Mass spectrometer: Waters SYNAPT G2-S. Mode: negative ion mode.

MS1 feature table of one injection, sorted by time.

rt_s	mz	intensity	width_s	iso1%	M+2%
18	342.8731	2.3e2	23	-	-
23	186.9392	2.8e2	20	-	-
31	307.8571	1.4e2	20	-	-
51	208.9845	5.4e2	17	-	-
54	171.9466	8.0e2	12	-	-
59	451.1076	7.4e2	25	-	-
63	218.9827	8.2e2	23	-	-
66	157.0124	6.7e2	45	-	-
71	330.1192	5.4e2	16	-	-
71	497.0836	4.2e2	20	-	-
74	171.0278	6.8e2	32	-	-
74	186.9296	4.7e2	60	-	-
79	334.0504	7.3e2	16	-	-
79	198.0408	6.8e2	33	-	-
79	471.0365	5.1e2	25	-	-
79	350.1017	4.0e2	16	-	-
79	395.0843	2.9e2	20	-	-
79	185.8853	2.3e2	20	-	-
79	428.1178	1.7e2	16	-	-
83	224.0902	7.2e2	16	-	-
83	314.1226	5.0e2	20	-	-
83	323.9791	4.4e2	60	-	-
83	240.9129	3.5e2	15	-	-
83	226.1085	2.9e2	20	-	-
83	617.1566	2.5e2	20	-	-
83	345.0516	2.4e2	20	-	-
83	455.1030	2.3e2	36	-	-
87	145.0505	5.1e2	25	-	-
87	365.8871	4.7e2	23	-	-
87	274.1294	3.6e2	20	-	-
87	317.1474	3.2e2	23	-	-
87	311.1674	2.8e2	36	-	-
87	522.1826	2.6e2	20	-	-
87	173.0092	2.3e2	16	-	-
87	102.9560	2.0e2	23	-	-
87	164.8949	1.8e2	28	-	-
91	325.1067	7.0e2	16	-	-
91	254.9178	4.9e2	41	-	-
91	159.8939	2.3e2	68	-	-
91	143.9361	2.1e2	56	-	-
91	188.0112	2.1e2	23	-	-
91	191.9930	2.0e2	33	-	-
94	299.0638	8.0e2	20	-	-
94	327.9558	2.9e2	31	-	-
94	616.2452	2.7e2	28	-	-
94	322.9141	2.5e2	28	-	-
94	325.1843	2.5e2	96	-	-
94	148.8995	1.8e2	25	-	-
94	102.9483	1.3e2	15	-	-
99	443.8638	3.0e2	15	-	-
99	339.2016	1.5e2	28	-	-
102	172.0613	6.9e2	13	-	-
102	436.0227	6.7e2	20	-	-
102	154.0620	4.2e2	28	-	-
102	117.9358	2.2e2	32	-	-
102	281.0896	2.2e2	28	-	-
107	306.0776	7.4e2	33	-	-
107	311.0335	5.1e2	32	-	-
107	430.0041	4.1e2	16	-	-
111	149.0246	4.5e2	12	-	-
111	352.8545	2.3e2	132	-	-
111	175.0247	2.0e2	32	-	-
115	184.0616	5.4e2	28	-	-
119	304.0615	7.3e2	12	-	-
119	500.2789	5.0e2	16	-	-
119	175.9593	3.4e2	129	-	-
119	392.1197	3.4e2	41	-	-
119	172.9592	2.4e2	28	-	-
122	308.0747	6.1e2	20	-	-
122	524.2795	2.8e2	15	-	-
122	166.0512	2.7e2	23	-	-
122	161.8941	2.5e2	48	-	-
122	102.9711	2.5e2	216	-	-
122	166.9105	2.3e2	53	-	-
127	261.0550	3.0e2	25	-	-
127	114.9339	2.9e2	71	-	-
127	288.0383	2.6e2	35	-	-
127	452.2798	2.5e2	32	-	-
127	227.0675	2.4e2	36	-	-
127	592.3257	2.4e2	25	-	-
127	294.0597	2.1e2	23	-	-
130	363.1203	7.7e2	16	-	-
130	821.4087	6.0e2	23	43	-
130	619.2903	5.4e2	35	-	-
130	564.3315	3.3e2	25	-	-
135	621.3049	6.5e2	43	47	-
135	345.1113	5.4e2	25	-	-
135	723.3741	4.9e2	48	-	-
135	240.9055	3.7e2	51	-	-
135	771.3963	2.8e2	49	-	-
139	697.3591	4.1e2	48	59	-
139	309.1008	3.9e2	48	-	-
139	572.2913	3.8e2	25	-	-
139	136.0401	2.4e2	41	-	-
139	695.3393	2.3e2	16	-	-
139	639.2793	2.3e2	40	-	-
139	562.3165	2.1e2	28	-	-
139	749.3837	1.7e2	33	-	-
139	306.9200	1.6e2	33	-	-
143	180.0664	7.9e2	23	-	-
